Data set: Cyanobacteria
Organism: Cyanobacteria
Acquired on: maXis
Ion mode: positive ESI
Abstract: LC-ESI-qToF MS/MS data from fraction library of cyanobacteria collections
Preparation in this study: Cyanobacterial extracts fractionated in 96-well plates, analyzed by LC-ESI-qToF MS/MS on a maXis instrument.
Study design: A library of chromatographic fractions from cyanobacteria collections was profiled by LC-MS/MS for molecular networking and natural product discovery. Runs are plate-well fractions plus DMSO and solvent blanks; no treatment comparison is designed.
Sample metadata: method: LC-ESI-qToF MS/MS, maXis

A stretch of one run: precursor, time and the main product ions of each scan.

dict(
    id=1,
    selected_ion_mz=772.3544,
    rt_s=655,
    msms=[(153.096,23),(158.962,66),(200.955,25),(223.139,24),(226.950,100),(227.952,24),(326.210,29),(339.148,20),(362.924,27),(427.138,22),(441.287,25),(465.254,22),(498.898,77),(499.170,20),(503.335,20),(566.881,42),(634.871,29),(702.871,31),(768.485,59),(769.138,21),(769.493,41),(770.499,22)]
)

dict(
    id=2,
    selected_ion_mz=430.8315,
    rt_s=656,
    msms=[(133.084,3),(149.022,4),(158.960,13),(177.097,2),(226.952,100),(227.950,4),(228.081,3),(239.145,3),(243.000,3),(277.170,2),(294.937,3),(320.862,2),(360.144,3),(362.924,3),(365.115,2),(414.949,3),(415.251,4),(429.084,2),(429.236,5),(429.246,4),(429.263,2),(429.317,13)]
)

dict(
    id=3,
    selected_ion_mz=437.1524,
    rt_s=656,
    msms=[(129.991,41),(184.889,39),(217.127,43),(232.985,51),(256.977,38),(301.959,36),(318.273,44),(320.858,46),(320.866,33),(371.147,28),(371.162,27),(373.966,37),(388.872,58),(416.300,53),(419.371,38),(434.185,52),(434.280,100),(435.271,71)]
)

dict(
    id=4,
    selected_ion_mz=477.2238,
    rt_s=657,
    msms=[(123.113,70),(128.149,100),(196.996,63),(209.042,67),(270.313,54),(270.977,66),(323.140,54),(339.983,79),(352.803,58),(360.877,81),(375.210,60),(393.208,60),(413.253,66),(433.389,73),(441.305,73),(459.272,45),(474.219,76),(474.315,57),(474.343,55),(475.277,57),(477.223,84)]
)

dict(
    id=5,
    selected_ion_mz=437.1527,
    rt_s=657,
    msms=[(184.889,52),(186.217,38),(197.972,52),(214.931,39),(217.115,41),(232.981,35),(270.891,52),(275.162,36),(292.215,49),(320.854,36),(329.151,35),(355.210,43),(358.133,35),(371.154,100),(375.255,39),(420.316,36),(424.217,40),(434.285,62),(435.205,35),(435.286,37)]
)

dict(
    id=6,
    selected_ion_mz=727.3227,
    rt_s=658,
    msms=[(226.950,81),(227.949,47),(230.126,41),(253.160,46),(253.869,55),(272.196,38),(275.176,38),(299.127,43),(318.173,42),(320.857,59),(376.143,41),(413.252,40),(413.286,44),(416.271,39),(475.311,37),(504.324,42),(524.830,71),(685.433,100),(686.433,53),(724.488,48),(725.405,65),(725.475,51)]
)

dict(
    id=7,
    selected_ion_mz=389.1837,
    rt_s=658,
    msms=[(143.110,32),(149.018,32),(167.031,24),(168.002,28),(169.838,24),(177.107,32),(178.995,27),(184.882,29),(265.119,29),(275.123,35),(277.126,27),(333.279,25),(342.224,29),(349.064,25),(359.217,37),(371.062,30),(373.224,37),(374.230,100),(375.237,26),(387.096,25),(387.196,47),(387.260,25)]
)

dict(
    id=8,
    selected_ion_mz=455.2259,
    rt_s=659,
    msms=[(153.990,21),(158.971,21),(175.016,26),(176.026,31),(184.886,21),(189.019,25),(223.923,22),(232.984,19),(275.103,17),(275.823,18),(315.157,19),(316.156,18),(329.166,25),(333.153,22),(385.176,21),(413.265,100),(414.264,30),(452.234,19),(452.657,24),(453.161,19),(453.293,21),(453.360,36)]
)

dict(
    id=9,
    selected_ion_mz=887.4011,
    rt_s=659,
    msms=[(226.945,6),(362.919,7),(455.309,13),(456.313,11),(459.213,9),(503.238,10),(531.238,27),(532.241,18),(549.246,47),(550.252,11),(559.228,34),(560.240,9),(590.247,7),(591.257,100),(592.260,69),(593.259,20),(608.260,32),(609.266,58),(610.274,15),(612.283,6),(869.564,12),(885.599,6)]
)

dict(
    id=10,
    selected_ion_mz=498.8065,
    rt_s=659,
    msms=[(158.964,19),(226.948,84),(252.878,7),(261.169,8),(292.961,8),(294.939,14),(302.004,7),(316.167,8),(329.170,8),(362.068,7),(362.928,22),(363.938,7),(364.928,6),(430.919,6),(433.248,7),(455.310,100),(456.314,49),(459.277,7),(495.569,23),(496.571,8),(497.245,8),(497.298,13)]
)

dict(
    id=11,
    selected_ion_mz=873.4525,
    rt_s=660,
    msms=[(158.962,18),(159.966,12),(180.906,11),(226.953,25),(229.200,11),(252.869,13),(265.957,17),(317.209,14),(319.103,13),(362.925,17),(430.912,33),(441.294,94),(442.302,53),(447.238,15),(447.962,12),(455.310,100),(456.315,48),(465.249,13),(673.901,15),(769.493,13),(870.575,13),(871.498,11)]
)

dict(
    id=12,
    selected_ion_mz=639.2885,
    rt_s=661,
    msms=[(197.969,41),(202.929,28),(226.948,77),(228.950,29),(265.963,32),(283.318,30),(301.198,28),(309.147,29),(333.273,100),(363.936,34),(400.910,32),(437.140,30),(447.893,30),(504.859,30),(507.344,33),(507.940,29),(569.313,32),(570.322,30),(583.393,32),(633.930,36),(637.350,57),(637.397,39)]
)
